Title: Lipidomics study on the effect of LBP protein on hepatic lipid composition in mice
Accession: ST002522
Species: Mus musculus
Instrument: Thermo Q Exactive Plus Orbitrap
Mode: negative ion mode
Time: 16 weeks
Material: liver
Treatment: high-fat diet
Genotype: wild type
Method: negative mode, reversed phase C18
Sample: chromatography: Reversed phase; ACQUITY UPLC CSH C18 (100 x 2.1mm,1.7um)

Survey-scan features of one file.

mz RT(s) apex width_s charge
333.9359 1066 6.3e4 64 -
214.9521 1067 5.2e4 19 -
260.7700 1071 3.2e5 182 -
500.8490 1071 6.0e4 52 -
215.0237 1071 5.6e4 20 -
267.8460 1072 5.1e4 151 -
256.8610 1074 4.5e4 42 -
262.7669 1082 3.5e5 185 -
281.2101 1082 4.6e4 192 -
564.1430 1083 4.6e4 80 -
552.1167 1085 8.1e4 99 -
355.7031 1086 9.2e4 26 -
472.3329 1090 6.1e4 79 -
805.6183 1090 4.5e4 92 -
248.0546 1093 4.5e4 195 -
554.1134 1096 7.4e4 78 -
391.0914 1096 5.3e4 168 -
221.8405 1097 2.1e5 129 -
1101.8706 1097 5.0e4 33 1
378.7946 1098 4.8e4 46 -
735.4507 1100 4.7e4 99 -
281.9480 1101 8.0e4 185 -
231.0028 1104 5.0e4 185 -
219.8434 1105 3.0e5 144 -
522.1918 1106 1.3e5 196 -
257.8172 1108 2.6e5 117 -
586.0383 1108 1.2e5 49 -
223.8374 1108 5.9e4 12 -
257.2102 1108 5.3e4 56 -
252.7757 1109 3.0e5 140 -
293.2102 1109 4.8e4 63 -
346.7078 1109 4.5e4 116 -
368.8868 1109 4.4e4 38 -
255.8202 1113 2.5e5 114 -
254.7728 1113 2.1e5 129 -
347.7553 1113 6.9e4 101 -
214.9922 1113 6.7e4 103 -
214.9515 1113 6.3e4 77 -
215.0271 1113 4.9e4 22 -
523.1946 1113 4.6e4 60 -
346.8795 1116 1.6e5 94 -
334.7556 1116 7.0e4 121 -
317.9244 1116 6.2e4 125 -
332.0155 1116 5.4e4 152 -
266.1495 1117 3.4e5 179 -
352.8512 1117 8.1e4 91 -
215.0236 1117 7.4e4 90 -
289.7415 1120 3.0e5 75 -
271.9193 1120 9.2e4 144 -
498.0964 1120 5.2e4 91 -
415.0394 1121 1.7e5 135 -
410.8095 1121 5.6e4 129 -
584.0413 1123 1.6e5 109 -
746.4827 1123 8.7e4 86 -
301.8609 1123 7.3e4 98 -
223.9763 1123 6.5e4 241 -
488.8250 1123 6.1e4 62 -
204.9786 1123 5.0e4 175 -
297.8669 1124 2.1e5 111 -
606.1913 1124 5.5e4 24 -
408.8876 1124 4.7e4 46 -
506.1278 1125 7.6e4 130 -
348.8761 1125 7.3e4 49 -
536.2436 1125 6.0e4 133 -
349.7523 1125 5.4e4 61 -
517.1085 1125 4.8e4 84 -
299.8729 1127 5.0e4 116 -
266.9664 1128 7.5e4 137 -
406.8147 1128 4.6e4 105 -
267.1418 1129 1.3e5 177 -
403.2615 1129 8.2e4 152 -
596.1609 1129 4.5e4 109 -
331.8827 1131 1.9e5 145 -
350.1230 1131 1.3e5 175 -
242.8203 1131 5.3e4 117 -
217.8635 1132 1.7e5 137 -
259.8143 1135 1.0e5 99 -
512.1629 1138 1.6e5 170 -
399.8696 1138 6.3e4 151 -
527.3552 1138 5.7e4 98 -
526.2149 1138 5.3e4 65 -
231.9159 1139 2.4e5 130 -
514.1596 1139 9.2e4 152 -
218.8151 1140 7.2e4 58 -
236.9274 1140 5.2e4 111 -
389.8021 1140 4.9e4 99 -
354.9115 1142 8.7e4 141 -
313.8363 1142 7.4e4 84 -
389.8410 1142 5.2e4 117 -
327.9532 1142 5.2e4 117 -
493.2388 1143 5.8e4 111 -
214.9486 1143 5.5e4 33 -
317.1582 1143 4.6e4 54 -
675.9755 1143 4.6e4 71 -
307.8958 1144 9.8e4 136 -
356.9083 1144 7.5e4 139 -
325.1820 1144 5.2e4 149 -
344.8826 1146 1.6e5 94 -
253.9994 1146 5.6e4 108 -
216.9952 1147 4.0e5 799 -
493.1083 1147 1.4e5 101 -
325.1010 1147 1.0e5 136 -
504.1311 1148 2.6e5 144 -
209.8318 1148 1.0e5 122 -
220.8122 1148 7.4e4 45 -
490.1095 1148 6.2e4 107 -
275.7818 1148 4.6e4 16 -
261.8905 1150 1.7e5 143 -
503.1369 1150 9.1e4 129 -
497.1019 1150 6.2e4 102 -
515.1117 1150 5.3e4 101 -
436.8176 1150 4.8e4 82 -
323.1042 1151 2.4e5 164 -
308.9058 1151 5.3e4 136 -
417.8307 1153 5.0e4 23 -
266.0193 1153 4.8e4 63 -
287.7445 1155 3.4e5 73 -
205.8378 1155 2.4e5 122 -
496.0992 1155 2.2e5 102 -
219.8897 1155 1.8e5 117 -
608.1893 1155 4.8e4 98 -
495.3003 1155 4.5e4 136 -
381.6766 1157 3.5e5 68 -
563.5500 1157 3.5e5 22 -
505.3292 1157 2.4e5 155 1
473.6114 1157 1.9e5 23 -
699.4737 1157 1.1e5 88 1
344.7108 1157 1.1e5 45 -
536.1495 1157 1.1e5 86 -
291.7386 1157 1.0e5 77 -
213.0134 1157 8.4e4 140 -
383.6736 1157 6.3e4 16 -
203.9391 1157 6.3e4 136 -
347.8464 1157 5.7e4 92 -
469.6193 1157 4.7e4 18 -
459.3238 1158 2.8e5 251 1
745.4797 1158 1.7e5 130 -
534.1523 1158 1.2e5 92 -
201.8002 1158 8.2e4 49 -
694.9524 1158 6.3e4 72 -
544.9625 1158 6.1e4 77 -
250.9798 1159 1.3e5 208 -
202.9378 1159 9.7e4 200 -
297.7732 1159 8.8e4 111 -
1786.5978 1159 5.7e4 14 -
626.0876 1159 4.6e4 23 -
214.9923 1161 5.7e4 23 -
348.8567 1161 4.4e4 11 -
215.8665 1162 2.6e5 132 -
523.1944 1162 4.4e4 84 -
207.8349 1165 2.8e5 126 -
299.7702 1165 5.4e4 113 -
252.9144 1165 4.6e4 118 -
594.9600 1166 8.5e4 91 -
402.6858 1166 6.8e4 46 -
299.8639 1168 2.0e5 121 -
334.9534 1168 4.4e4 84 -
502.1345 1169 3.1e5 144 -
298.8526 1169 2.1e5 155 -
381.8232 1169 1.0e5 130 -
215.0659 1169 5.8e4 61 -
349.8438 1169 4.5e4 49 -
341.9197 1170 1.1e5 114 -
316.0341 1170 4.8e4 124 -
221.8868 1172 1.7e5 122 -
594.1637 1172 5.4e4 141 -
229.9187 1173 3.2e5 136 -
264.0282 1173 2.2e5 196 -
311.8252 1173 8.6e4 110 -
313.8223 1173 5.4e4 125 -
339.1975 1173 4.9e4 177 -
594.0703 1173 4.5e4 52 -
355.9353 1174 4.8e4 107 -
205.9864 1176 6.3e4 102 -
281.2101 1177 4.6e4 72 -
321.8539 1178 1.7e5 140 -
516.1859 1178 5.8e4 92 -
309.8927 1180 7.2e4 114 -
323.8509 1180 6.1e4 119 -
214.9491 1183 5.7e4 24 -
513.1655 1184 6.3e4 132 -
317.0795 1185 9.3e4 88 -
215.0672 1185 5.4e4 5 -
366.9029 1185 4.6e4 160 -
299.2206 1187 4.4e4 115 -
361.8699 1188 5.5e4 60 -
214.9923 1188 5.0e4 22 -
378.7946 1188 4.6e4 77 -
554.2098 1189 6.5e4 88 -
241.9445 1191 1.7e5 158 -
223.8838 1191 6.6e4 114 -
227.8924 1192 1.3e5 143 -
420.8382 1192 7.4e4 99 -
616.2206 1192 5.5e4 98 -
518.1826 1193 4.7e4 122 -
247.9809 1195 1.3e5 174 -
242.8962 1195 6.5e4 49 -
618.2180 1195 4.9e4 65 -
545.1837 1195 4.5e4 67 -
201.9390 1196 8.0e4 201 -
